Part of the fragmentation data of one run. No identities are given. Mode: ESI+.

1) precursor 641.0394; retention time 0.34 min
{"MZ": [119.0494, 380.0734, 411.0349, 413.0287, 484.9371, 545.0886, 563.2119, 581.1844, 587.0636, 605.0650, 623.2357, 623.3018], "abundance": [10, 4, 44, 18, 20, 16, 16, 22, 47, 100, 51, 6]}

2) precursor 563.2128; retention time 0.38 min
{"MZ": [136.9401, 202.9680, 218.9416, 218.9654, 234.9147, 284.9731, 300.9465, 316.9195, 366.9702, 382.9465, 398.9221, 417.1864, 444.1773, 445.1863, 464.9547, 480.9253, 503.1963, 518.9749, 545.2089, 563.2063], "abundance": [70, 12, 54, 3, 8, 19, 100, 34, 2, 19, 23, 4, 5, 15, 55, 33, 5, 2, 9, 5]}

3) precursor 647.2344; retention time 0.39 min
{"MZ": [136.9417, 138.9366, 205.1000, 218.9426, 220.9448, 270.9488, 284.9743, 300.9463, 302.9441, 316.9213, 318.9160, 368.9108, 464.9520, 466.9495, 480.9241, 482.9238, 546.9554, 548.9128, 548.9578, 564.9384, 629.2196, 647.2343], "abundance": [32, 28, 22, 41, 29, 30, 23, 40, 65, 22, 25, 23, 26, 61, 28, 61, 24, 30, 44, 29, 23, 100]}

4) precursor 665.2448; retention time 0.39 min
{"MZ": [136.9390, 138.9349, 188.0704, 218.9432, 233.0910, 302.9471, 315.0981, 315.1332, 318.9172, 333.1032, 443.1424, 468.9580, 500.8858, 506.9497, 511.1971, 512.1830, 529.2087, 567.0115, 587.2057, 629.2141, 647.2285, 665.2485], "abundance": [10, 7, 11, 7, 8, 8, 17, 25, 7, 19, 12, 7, 8, 10, 10, 9, 26, 12, 17, 17, 22, 100]}

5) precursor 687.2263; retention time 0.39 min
{"MZ": [136.9410, 212.9741, 243.0182, 292.8724, 294.8763, 333.0693, 392.9089, 392.9484, 408.9366, 409.0435, 465.1228, 483.1376, 488.8331, 490.8221, 490.9234, 507.0164, 588.7960, 588.8469, 588.9147, 627.0481, 669.2077, 687.2209], "abundance": [13, 11, 13, 13, 11, 8, 7, 8, 7, 11, 14, 10, 18, 22, 14, 9, 7, 9, 17, 8, 7, 100]}

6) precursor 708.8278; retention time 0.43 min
{"MZ": [136.9396, 166.9492, 176.8732, 218.9443, 234.9188, 316.9192, 332.8946, 332.9162, 340.8802, 370.7549, 414.8976, 430.8715, 512.8725, 528.8455, 550.8126, 610.7700, 610.8500, 648.8301, 708.8378], "abundance": [30, 5, 14, 37, 54, 74, 68, 4, 3, 6, 52, 7, 87, 14, 8, 8, 100, 6, 76]}

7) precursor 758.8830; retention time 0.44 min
{"MZ": [136.9389, 176.8760, 218.9443, 316.9156, 316.9303, 398.9225, 465.0039, 480.9275, 496.8781, 496.9347, 562.8052, 562.9207, 578.7385, 578.9048, 594.8649, 600.8922, 660.8338, 660.9131, 660.9517, 714.8556, 728.8364, 758.8879], "abundance": [31, 16, 28, 22, 49, 29, 16, 52, 30, 17, 14, 32, 15, 58, 22, 15, 23, 37, 27, 20, 16, 100]}

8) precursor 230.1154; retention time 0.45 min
{"MZ": [98.9781, 117.0595, 130.1259, 137.0966, 177.0933, 177.1243, 195.1364, 212.1685, 230.1168], "abundance": [9, 10, 11, 15, 12, 8, 13, 18, 100]}

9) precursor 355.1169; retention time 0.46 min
{"MZ": [132.0666, 160.0641, 160.9022, 201.0891, 247.0896, 247.1103, 251.0024, 256.9387, 265.0102, 270.9499, 270.9685, 272.9452, 273.0459, 294.9297, 294.9871, 295.0043, 295.1839, 309.0052, 337.0031, 338.0891, 338.0985, 355.1163], "abundance": [8, 16, 4, 6, 8, 5, 12, 8, 11, 4, 4, 25, 4, 14, 9, 12, 6, 19, 6, 21, 8, 100]}

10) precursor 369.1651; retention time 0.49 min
{"MZ": [106.0684, 167.1250, 180.9840, 246.0700, 309.1458, 325.0016], "abundance": [8, 31, 43, 100, 42, 14]}

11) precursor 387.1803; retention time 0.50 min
{"MZ": [69.0470, 105.0706, 116.9677, 119.0474, 121.0649, 121.0695, 173.1330, 193.0144, 193.0254, 193.0664, 195.0358, 281.0933, 297.1196, 327.0701, 369.0370, 369.2421, 387.1855], "abundance": [2, 100, 7, 5, 2, 5, 3, 4, 5, 3, 20, 7, 5, 12, 7, 6, 72]}

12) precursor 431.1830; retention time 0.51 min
{"MZ": [116.9688, 134.9821, 195.0365, 237.0825, 431.1809], "abundance": [23, 7, 81, 100, 46]}

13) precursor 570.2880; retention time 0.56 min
{"MZ": [116.9678, 134.9780, 195.0359, 376.2580, 570.2892], "abundance": [15, 3, 100, 2, 63]}

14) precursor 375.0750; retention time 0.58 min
{"MZ": [229.9299, 293.0020, 315.0042], "abundance": [9, 61, 100]}

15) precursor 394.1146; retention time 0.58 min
{"MZ": [293.1881, 294.1895, 302.1843, 303.1885, 376.2589, 377.2624], "abundance": [2, 2, 4, 5, 40, 100]}

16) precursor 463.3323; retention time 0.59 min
{"MZ": [88.0775, 88.0827, 195.0318, 342.0428, 376.2570, 463.3265], "abundance": [3, 7, 3, 3, 100, 43]}

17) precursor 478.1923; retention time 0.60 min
{"MZ": [271.1311, 279.1118, 297.1320, 450.2032, 460.1797, 478.1967], "abundance": [5, 16, 16, 13, 33, 100]}

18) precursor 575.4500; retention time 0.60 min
{"MZ": [142.1600, 195.0340, 195.0466, 200.1348, 200.2006, 376.2596, 376.2782, 471.1990, 513.2501, 517.4092, 575.4532], "abundance": [43, 2, 1, 2, 35, 29, 9, 2, 3, 5, 100]}

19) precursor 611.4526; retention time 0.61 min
{"MZ": [195.0368, 219.1738, 235.0736, 236.1476, 356.0722, 376.2596, 376.2961, 609.5443, 611.4512], "abundance": [1, 30, 1, 1, 2, 45, 3, 3, 100]}

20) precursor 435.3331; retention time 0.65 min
{"MZ": [59.0644, 117.0109, 147.0208, 159.0208, 165.0316, 183.0419, 229.0028, 292.2024, 293.1869, 302.1865, 376.2599, 379.1075], "abundance": [14, 7, 5, 3, 13, 19, 44, 2, 3, 5, 100, 9]}

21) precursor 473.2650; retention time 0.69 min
{"MZ": [59.0644, 59.0875, 116.9680, 134.9799, 195.0352, 201.0476, 232.9870, 237.0836, 266.9488, 279.0974, 390.9711, 412.2135, 413.0559, 413.0843, 415.2046, 432.1773, 432.2365, 455.0258, 455.3397, 473.2639], "abundance": [34, 1, 6, 1, 14, 1, 2, 2, 3, 11, 9, 2, 2, 3, 1, 3, 1, 1, 2, 100]}

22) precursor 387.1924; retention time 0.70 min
{"MZ": [83.0514, 175.0153, 227.0462, 231.0789, 275.0686, 331.1304, 387.1931], "abundance": [2, 46, 3, 8, 11, 100, 92]}

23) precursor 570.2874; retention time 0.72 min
{"MZ": [116.9685, 134.9789, 195.0360, 570.2866], "abundance": [14, 2, 100, 75]}

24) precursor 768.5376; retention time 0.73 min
{"MZ": [376.2593, 393.2852, 751.5081, 768.5362], "abundance": [100, 59, 9, 22]}

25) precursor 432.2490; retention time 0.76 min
{"MZ": [83.0482, 116.9671, 119.0837, 119.0971, 175.0153, 195.0378, 196.0371, 214.9600, 237.0826, 238.0903, 275.0684, 331.1323, 387.1930, 390.9719, 391.1650, 396.2969, 415.2161, 432.2526], "abundance": [3, 9, 3, 3, 8, 12, 5, 4, 13, 16, 3, 56, 100, 19, 27, 8, 5, 57]}

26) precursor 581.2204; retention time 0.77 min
{"MZ": [116.9688, 134.9783, 195.0358, 295.1068, 581.2251], "abundance": [11, 2, 100, 3, 53]}

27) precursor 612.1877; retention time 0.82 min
{"MZ": [117.0123, 195.0357, 355.0727, 455.1501, 481.1759, 509.0870, 511.0271, 539.1004, 540.1902, 551.9487, 565.1539, 566.1649, 593.8563, 594.0282, 595.1584], "abundance": [5, 5, 5, 5, 25, 7, 3, 29, 5, 3, 19, 8, 3, 6, 100]}

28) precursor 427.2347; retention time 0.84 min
{"MZ": [59.0634, 59.0701, 149.0234, 232.9917, 339.0378, 427.2290, 427.2404], "abundance": [39, 10, 3, 19, 4, 17, 100]}

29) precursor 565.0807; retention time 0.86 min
{"MZ": [116.9680, 195.0358, 268.9548, 310.9972, 329.0069, 353.0418, 371.0542, 509.2169, 565.0789], "abundance": [3, 36, 4, 6, 21, 4, 100, 3, 7]}

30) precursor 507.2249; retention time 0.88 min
{"MZ": [175.0161, 195.0361, 195.0522, 275.0717, 331.1302, 377.0871, 387.1989, 395.0992, 405.9506, 433.1471, 433.1599, 446.9857, 447.2050, 449.7576, 451.1680, 507.2197], "abundance": [5, 10, 3, 2, 19, 14, 22, 43, 7, 3, 9, 6, 4, 3, 100, 7]}

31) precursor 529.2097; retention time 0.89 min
{"MZ": [409.1738, 473.1453, 529.2087], "abundance": [25, 100, 31]}

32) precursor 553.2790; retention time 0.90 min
{"MZ": [175.0143, 331.1299, 332.1304, 339.0402, 378.0946, 395.0855, 395.1043, 396.1066, 409.1749, 433.1421, 451.1626, 451.1887, 452.1699, 492.9101, 493.2070, 493.2349, 497.2169, 517.0983, 535.1814, 553.2825], "abundance": [14, 16, 6, 2, 11, 6, 8, 18, 7, 27, 36, 11, 77, 2, 10, 25, 10, 7, 3, 100]}

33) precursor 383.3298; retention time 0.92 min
{"MZ": [59.0626, 157.0984, 256.9937, 323.2338, 365.3182, 383.3333], "abundance": [2, 3, 2, 9, 4, 100]}

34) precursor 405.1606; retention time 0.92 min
{"MZ": [116.9697, 119.0262, 128.0640, 175.0138, 195.0346, 227.0430, 293.0325, 349.0976, 349.1266, 405.1559], "abundance": [10, 3, 3, 16, 16, 9, 30, 100, 3, 59]}

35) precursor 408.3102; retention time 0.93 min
{"MZ": [129.0621, 145.0627, 195.0468, 201.1633, 263.0967, 295.0306, 313.2481, 331.2594, 345.2827, 351.0932, 352.0941, 355.2610, 367.0958, 408.3113], "abundance": [8, 8, 36, 5, 33, 18, 12, 6, 13, 6, 73, 26, 20, 100]}

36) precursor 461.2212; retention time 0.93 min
{"MZ": [241.0597, 353.1857, 461.2196], "abundance": [2, 15, 100]}

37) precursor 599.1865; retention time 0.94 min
{"MZ": [116.9636, 116.9735, 195.0355, 599.1838], "abundance": [5, 18, 100, 47]}

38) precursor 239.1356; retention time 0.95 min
{"MZ": [84.0462, 105.0332, 116.9665, 127.0516, 155.0445, 155.1043, 163.0759, 179.0851, 197.0968, 197.1361, 198.0554, 239.1389], "abundance": [8, 8, 6, 21, 29, 2, 55, 3, 44, 18, 6, 100]}

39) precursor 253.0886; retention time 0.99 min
{"MZ": [59.0642, 88.9379, 114.9542, 116.9685, 134.9782, 152.9881, 195.0361, 253.0875], "abundance": [40, 2, 3, 72, 5, 3, 100, 10]}

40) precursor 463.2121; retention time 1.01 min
{"MZ": [59.0652, 227.0192, 257.0307, 298.9537, 433.1882, 433.2185, 463.2069], "abundance": [19, 14, 15, 5, 23, 7, 100]}

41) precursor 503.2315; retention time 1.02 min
{"MZ": [59.0640, 116.9671, 149.0384, 165.0320, 195.0370, 217.1025, 253.0888, 309.0334, 447.1638, 485.1401, 503.2378], "abundance": [19, 10, 3, 9, 24, 16, 6, 24, 27, 4, 100]}

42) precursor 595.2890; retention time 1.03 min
{"MZ": [59.0634, 195.0362, 237.0840, 238.0828, 401.1929, 535.1769, 536.2282, 595.2871], "abundance": [7, 4, 12, 5, 49, 3, 5, 100]}

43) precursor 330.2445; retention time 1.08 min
{"MZ": [57.0782, 81.0679, 91.0561, 105.0699, 123.1162, 135.1151, 147.1136, 149.0226, 191.1115, 193.1978, 205.0909, 217.1964, 239.0719, 277.2130, 285.1856, 289.1520, 313.1443, 313.2188], "abundance": [11, 13, 98, 4, 24, 17, 9, 59, 10, 37, 36, 41, 22, 6, 24, 48, 82, 100]}

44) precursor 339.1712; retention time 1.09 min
{"MZ": [57.0739, 98.9746, 98.9810, 129.0687, 147.1162, 158.9940, 227.0477, 256.9648, 256.9892, 260.9595, 274.9864, 283.1083, 339.1665], "abundance": [3, 7, 4, 6, 2, 4, 46, 100, 3, 9, 3, 73, 29]}

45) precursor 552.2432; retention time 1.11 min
{"MZ": [116.9679, 134.9781, 195.0356, 358.2161, 552.2476], "abundance": [16, 3, 100, 61, 22]}

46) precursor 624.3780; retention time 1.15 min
{"MZ": [184.0765, 358.2162, 369.1207, 388.2339, 430.2539, 539.1099, 564.2321, 624.3780], "abundance": [2, 100, 3, 7, 4, 4, 2, 29]}

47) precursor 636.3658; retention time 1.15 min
{"MZ": [279.0942, 339.8865, 358.2165, 440.9762, 441.9843, 539.0984, 617.9897, 618.0110], "abundance": [2, 4, 100, 2, 20, 2, 4, 19]}

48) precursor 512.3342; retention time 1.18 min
{"MZ": [104.1059, 184.0692, 390.9788, 468.3559, 494.3172, 512.3276], "abundance": [5, 26, 5, 11, 9, 100]}

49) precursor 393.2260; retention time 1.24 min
{"MZ": [59.0603, 71.0860, 149.0220, 195.0354, 212.8831, 232.9805, 261.1475, 279.1636, 292.2019, 293.0150, 314.9856, 352.0440, 357.2880, 374.9358, 375.3033, 376.2594], "abundance": [4, 4, 38, 13, 5, 15, 4, 13, 2, 6, 4, 9, 5, 10, 7, 100]}

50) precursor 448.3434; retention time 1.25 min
{"MZ": [59.0620, 195.0335], "abundance": [33, 100]}

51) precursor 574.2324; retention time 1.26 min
{"MZ": [55.0719, 83.0498, 135.0210, 147.0196, 159.0220, 176.0097, 176.0237, 186.1019, 195.0276, 204.0401, 222.0520, 274.0829, 304.1021, 323.1781, 353.1876, 368.0639, 507.2474, 574.2319], "abundance": [1, 2, 1, 1, 2, 15, 2, 2, 1, 14, 1, 4, 6, 2, 3, 18, 2, 100]}

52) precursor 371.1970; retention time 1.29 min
{"MZ": [71.0507, 83.0515, 101.0589, 116.9685, 134.9789, 147.1167, 152.9907, 159.0202, 183.0413, 184.8564, 195.0358, 215.0827, 237.0837, 266.9958, 268.9469, 268.9565, 293.0093, 310.9955, 329.0092, 353.0484, 355.0739, 371.1990], "abundance": [1, 3, 1, 20, 2, 1, 2, 29, 1, 4, 34, 13, 2, 4, 3, 1, 2, 7, 13, 4, 7, 100]}

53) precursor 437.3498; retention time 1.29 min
{"MZ": [59.0658, 59.0826, 116.9703, 134.9833, 195.0353, 256.9634, 377.2868, 377.3026, 401.3434, 437.3501], "abundance": [9, 1, 4, 2, 14, 13, 21, 3, 3, 100]}

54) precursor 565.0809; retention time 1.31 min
{"MZ": [116.9675, 184.8542, 195.0360, 268.9544, 310.9978, 329.0066, 353.0471, 371.0543, 505.0177, 565.0792], "abundance": [4, 2, 31, 5, 6, 14, 5, 100, 3, 9]}

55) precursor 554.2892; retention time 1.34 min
{"MZ": [145.1060, 184.0729, 184.0872, 413.2656, 503.1711, 503.1960, 519.4026, 544.3314, 554.2934], "abundance": [5, 10, 3, 100, 20, 19, 4, 7, 80]}

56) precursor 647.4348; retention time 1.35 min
{"MZ": [104.1097, 217.0166, 319.1973, 502.2793, 514.1757, 558.2852, 573.2897, 587.2843, 629.1989, 629.2768, 630.2910, 647.4412], "abundance": [29, 20, 6, 11, 5, 3, 3, 6, 12, 6, 24, 100]}

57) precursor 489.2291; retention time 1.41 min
{"MZ": [59.0648, 59.0741, 195.0364, 341.1254, 357.2070, 429.1425, 489.2289], "abundance": [23, 4, 6, 4, 6, 18, 100]}

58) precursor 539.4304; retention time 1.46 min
{"MZ": [95.0877, 104.1063, 125.1357, 133.1149, 147.1163, 223.1724, 391.1615, 391.3526, 405.3800, 503.4122, 504.4094, 521.4154, 539.4270], "abundance": [4, 4, 16, 4, 4, 25, 7, 29, 7, 33, 25, 100, 64]}

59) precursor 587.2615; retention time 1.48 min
{"MZ": [116.9687, 147.1154, 195.0340, 217.0203, 384.0645, 393.0396, 393.0687, 462.1211, 486.1368, 527.1221, 542.2051, 542.2432, 587.2645], "abundance": [2, 3, 12, 8, 4, 19, 4, 8, 7, 8, 99, 10, 100]}

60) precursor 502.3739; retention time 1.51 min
{"MZ": [89.0638, 89.0690, 121.0656, 133.0869, 146.8744, 147.0785, 148.8962, 149.0933, 165.0901, 177.1126, 209.1168, 232.9842, 247.2041, 291.2308, 313.2756, 319.2841, 359.2065, 361.2884, 443.2744, 461.1914, 479.2001, 485.3466], "abundance": [8, 6, 8, 8, 7, 5, 7, 6, 13, 7, 9, 39, 16, 25, 26, 5, 31, 10, 49, 82, 13, 100]}

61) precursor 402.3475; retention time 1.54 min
{"MZ": [85.0301, 87.0380, 104.1100, 121.1156, 149.0268, 162.9426, 208.0960, 256.9990, 295.1936, 300.9912, 301.1971, 317.1928, 342.0965, 342.2778, 343.2798, 367.3231, 381.7633, 384.1642, 385.2307, 385.3069, 385.3567, 402.3460], "abundance": [8, 2, 2, 1, 1, 2, 4, 13, 7, 2, 3, 1, 8, 3, 7, 2, 5, 1, 2, 3, 1, 100]}

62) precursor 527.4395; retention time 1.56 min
{"MZ": [59.0661, 86.0989, 104.1087, 184.0741, 299.1148, 312.1234, 368.1874, 382.2032, 424.2502, 442.3159, 478.3285, 483.1890, 486.3103, 492.3015, 492.3873, 494.3179, 495.3199, 495.3513, 497.3233, 510.3152, 525.6498, 527.4349], "abundance": [6, 7, 22, 38, 14, 9, 5, 9, 13, 7, 9, 6, 6, 14, 5, 7, 6, 6, 5, 100, 13, 14]}

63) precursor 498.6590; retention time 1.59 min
{"MZ": [86.0980, 104.1078, 105.1111, 106.1124, 125.0005, 166.0622, 184.0738, 185.0770, 186.0775, 315.2810, 421.2615, 480.3352, 496.7733], "abundance": [6, 27, 10, 3, 9, 3, 100, 49, 41, 5, 3, 53, 7]}

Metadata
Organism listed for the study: Homo sapiens/Rattus norvegicus
This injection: method: QTOF positive mode
Title: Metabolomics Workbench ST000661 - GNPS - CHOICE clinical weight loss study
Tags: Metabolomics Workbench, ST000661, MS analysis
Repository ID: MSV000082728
